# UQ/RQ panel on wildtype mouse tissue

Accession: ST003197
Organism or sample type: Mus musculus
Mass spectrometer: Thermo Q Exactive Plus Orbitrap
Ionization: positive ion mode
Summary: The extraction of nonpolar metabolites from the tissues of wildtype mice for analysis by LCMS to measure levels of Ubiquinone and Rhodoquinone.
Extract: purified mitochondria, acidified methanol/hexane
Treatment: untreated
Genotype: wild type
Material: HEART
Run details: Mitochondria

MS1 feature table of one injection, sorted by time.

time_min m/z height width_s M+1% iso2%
4.72 749.536 2.6e4 6 - -
4.72 946.733 2.4e4 21 - -
4.72 681.676 2.4e4 3 - -
4.72 694.494 2.4e4 6 - -
4.72 855.335 2.3e4 4 - -
4.72 840.562 2.2e4 22 - -
4.72 923.619 1.6e4 11 - -
4.72 638.607 1.6e4 2 - -
4.72 663.956 1.5e4 4 - -
4.72 619.420 1.5e4 8 - -
4.73 778.700 3.1e4 9 - -
4.73 742.630 2.8e4 14 - -
4.73 843.678 2.7e4 11 - -
4.73 811.577 2.6e4 16 - -
4.73 746.547 2.3e4 3 - -
4.73 647.440 2.0e4 9 - -
4.73 735.537 2.0e4 10 - -
4.73 955.754 1.7e4 6 - -
4.73 691.029 1.5e4 36 - -
4.73 845.637 1.4e4 6 - -
4.74 669.425 3.0e4 110 - -
4.74 897.737 2.9e4 20 - -
4.74 742.616 2.3e4 5 - -
4.74 902.694 2.3e4 12 - -
4.74 911.718 2.2e4 12 69 -
4.74 886.704 2.2e4 22 - -
4.74 860.672 2.1e4 2 - -
4.74 859.665 1.9e4 5 - -
4.74 605.406 1.8e4 19 - -
4.74 617.472 1.8e4 10 - -
4.74 797.664 1.8e4 6 - -
4.74 929.723 1.7e4 10 - -
4.74 974.745 1.6e4 9 - -
4.74 775.445 1.6e4 23 - -
4.74 826.683 1.5e4 8 - -
4.75 806.579 2.6e4 11 - -
4.75 713.443 2.6e4 20 - -
4.75 861.497 2.6e4 23 - -
4.75 841.694 2.5e4 7 - -
4.75 813.628 2.4e4 4 - -
4.75 675.511 2.3e4 10 - -
4.75 605.526 2.1e4 4 - -
4.75 801.638 1.6e4 4 - -
4.75 855.714 1.6e4 4 - -
4.75 957.746 1.4e4 14 - -
4.77 850.747 3.2e4 4 40 -
4.77 650.612 2.9e4 10 - -
4.77 694.645 2.8e4 4 - -
4.77 750.667 2.1e4 5 - -
4.77 690.525 2.1e4 86 51 -
4.77 901.725 2.0e4 5 - -
4.77 785.664 1.8e4 5 - -
4.77 617.577 1.4e4 5 - -
4.78 716.641 3.3e4 5 - -
4.78 615.484 1.7e4 14 - -
4.78 622.588 1.5e4 5 - -
4.79 713.603 1.6e4 4 - -
4.80 699.601 3.1e4 11 - -
4.80 764.714 2.4e4 4 - -
4.80 835.568 2.3e4 4 - -
4.80 736.671 1.8e4 8 - -
4.80 729.624 1.8e4 5 - -
4.80 792.554 1.7e4 3 - -
4.80 754.634 1.7e4 9 - -
4.80 655.565 1.5e4 6 - -
4.80 878.782 1.4e4 9 - -
4.81 716.546 2.4e4 2 - -
4.81 829.677 2.2e4 5 - -
4.81 717.643 1.9e4 5 59 -
4.81 822.730 1.8e4 23 - -
4.81 868.718 1.7e4 7 - -
4.81 724.626 1.6e4 6 - -
4.81 887.714 1.5e4 7 - -
4.81 659.503 1.4e4 7 - -
4.81 725.617 1.4e4 8 - -
4.82 828.669 2.6e4 7 - -
4.82 664.619 2.1e4 4 - -
4.82 852.741 1.5e4 6 - -
4.83 687.389 2.4e4 14 43 -
4.83 814.657 2.3e4 4 - -
4.83 769.659 1.8e4 18 - -
4.83 808.719 1.6e4 12 - -
4.84 640.588 2.6e4 8 - -
4.84 740.640 2.2e4 5 - -
4.84 626.607 1.9e4 4 - -
4.84 902.703 1.8e4 10 - -
4.84 605.579 1.4e4 4 - -
4.85 774.450 3.2e4 7 - -
4.85 806.727 3.1e4 4 - -
4.85 661.501 2.1e4 3 - -
4.85 620.598 1.9e4 7 - -
4.85 777.578 1.9e4 4 - -
4.85 740.649 1.8e4 6 - -
4.85 870.708 1.6e4 7 - -
4.85 934.753 1.6e4 4 - -
4.85 853.705 1.6e4 5 - -
4.85 775.583 1.5e4 6 - -
4.85 738.664 1.5e4 7 - -
4.85 608.580 1.4e4 7 - -
4.86 785.586 1.8e4 23 - -
